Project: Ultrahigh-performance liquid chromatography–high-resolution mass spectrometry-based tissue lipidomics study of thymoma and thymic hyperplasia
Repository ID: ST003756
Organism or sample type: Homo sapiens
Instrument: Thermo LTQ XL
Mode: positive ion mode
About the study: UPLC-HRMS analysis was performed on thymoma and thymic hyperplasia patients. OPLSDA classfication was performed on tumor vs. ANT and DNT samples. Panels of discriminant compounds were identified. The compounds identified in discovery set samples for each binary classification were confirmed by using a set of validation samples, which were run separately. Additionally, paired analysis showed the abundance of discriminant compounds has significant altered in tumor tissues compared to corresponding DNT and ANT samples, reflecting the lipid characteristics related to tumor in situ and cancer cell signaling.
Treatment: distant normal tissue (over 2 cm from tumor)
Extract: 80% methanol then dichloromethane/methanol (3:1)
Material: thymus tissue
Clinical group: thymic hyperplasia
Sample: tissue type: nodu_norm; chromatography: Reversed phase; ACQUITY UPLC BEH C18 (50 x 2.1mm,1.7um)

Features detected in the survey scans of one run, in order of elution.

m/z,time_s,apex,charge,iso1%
537.534,523,1.2e4,1,37
180.081,523,3.5e3,-,-
734.550,523,3.5e3,-,-
851.543,523,3.3e3,-,-
795.607,524,6.8e3,-,-
832.585,524,3.3e3,-,-
386.360,525,3.6e3,-,-
488.394,525,3.3e3,-,-
786.459,526,4.4e3,-,-
115.123,526,4.0e3,-,-
413.279,526,3.8e3,-,-
426.321,526,3.4e3,-,-
786.693,527,9.3e3,-,-
786.504,527,8.0e3,1,51
786.703,527,7.5e3,-,-
786.745,527,4.3e3,-,-
788.553,527,3.8e3,-,-
384.313,527,3.7e3,-,-
284.295,527,3.4e3,-,-
812.614,528,3.7e4,1,49
752.558,528,1.4e4,1,47
786.666,528,1.1e4,1,42
735.590,528,5.9e3,-,-
738.542,529,1.7e4,1,55
151.035,529,1.1e4,-,-
824.555,529,9.0e3,-,-
760.555,529,8.4e3,-,-
238.095,529,5.6e3,-,-
404.313,529,4.3e3,-,-
734.608,529,3.4e3,-,-
760.537,529,3.4e3,-,-
808.581,530,3.1e4,1,50
385.340,530,5.6e3,-,-
787.697,530,4.4e3,-,-
196.904,530,3.9e3,-,-
787.568,531,1.5e4,-,-
198.135,531,1.3e4,-,-
760.616,531,1.2e4,1,48
412.777,531,9.8e3,-,-
196.653,531,8.3e3,-,-
870.552,531,7.1e3,1,52
384.364,531,6.7e3,-,-
966.198,531,4.6e3,-,-
789.684,531,4.3e3,-,-
854.575,531,3.3e3,-,-
384.338,532,1.6e4,1,38
786.674,532,1.1e4,1,47
760.565,532,1.1e4,-,-
768.689,532,9.7e3,-,-
385.363,532,4.9e3,-,-
904.591,532,3.7e3,-,-
618.368,532,3.6e3,-,-
116.107,532,3.4e3,-,-
825.558,532,3.3e3,-,-
786.547,533,1.1e4,1,63
338.330,533,8.8e3,-,-
786.747,533,5.2e3,-,-
738.624,533,4.3e3,-,-
786.555,534,1.7e4,1,42
540.534,534,9.1e3,-,-
212.150,534,6.8e3,-,-
424.300,534,4.9e3,-,-
190.106,534,4.7e3,-,-
791.675,534,3.8e3,-,-
473.395,534,3.3e3,-,-
384.336,535,2.0e4,-,-
198.132,535,1.3e4,-,-
764.638,535,6.8e3,-,-
760.628,535,6.1e3,-,-
429.372,535,4.7e3,-,-
384.381,535,3.9e3,-,-
572.441,536,1.1e4,-,-
384.329,536,8.3e3,-,-
790.532,536,7.0e3,-,-
429.425,536,5.8e3,-,-
445.400,536,5.5e3,-,-
272.222,536,3.3e3,-,-
198.129,537,1.3e4,-,-
338.333,537,7.5e3,-,-
429.392,537,6.3e3,-,-
661.559,537,5.4e3,-,-
273.494,537,5.4e3,-,-
755.621,537,4.3e3,-,-
256.176,537,3.9e3,-,-
658.539,538,2.0e4,1,42
200.008,538,8.3e3,-,-
782.575,538,7.0e3,-,-
137.107,538,5.1e3,-,-
385.359,538,4.4e3,-,-
331.340,538,4.4e3,-,-
679.469,538,4.2e3,-,-
187.047,538,3.7e3,-,-
640.498,538,3.7e3,-,-
407.339,538,3.6e3,-,-
139.123,538,3.4e3,-,-
660.555,539,7.8e3,-,-
748.584,539,7.3e3,-,-
663.494,539,4.7e3,-,-
360.362,539,3.3e3,-,-
131.118,539,3.3e3,-,-
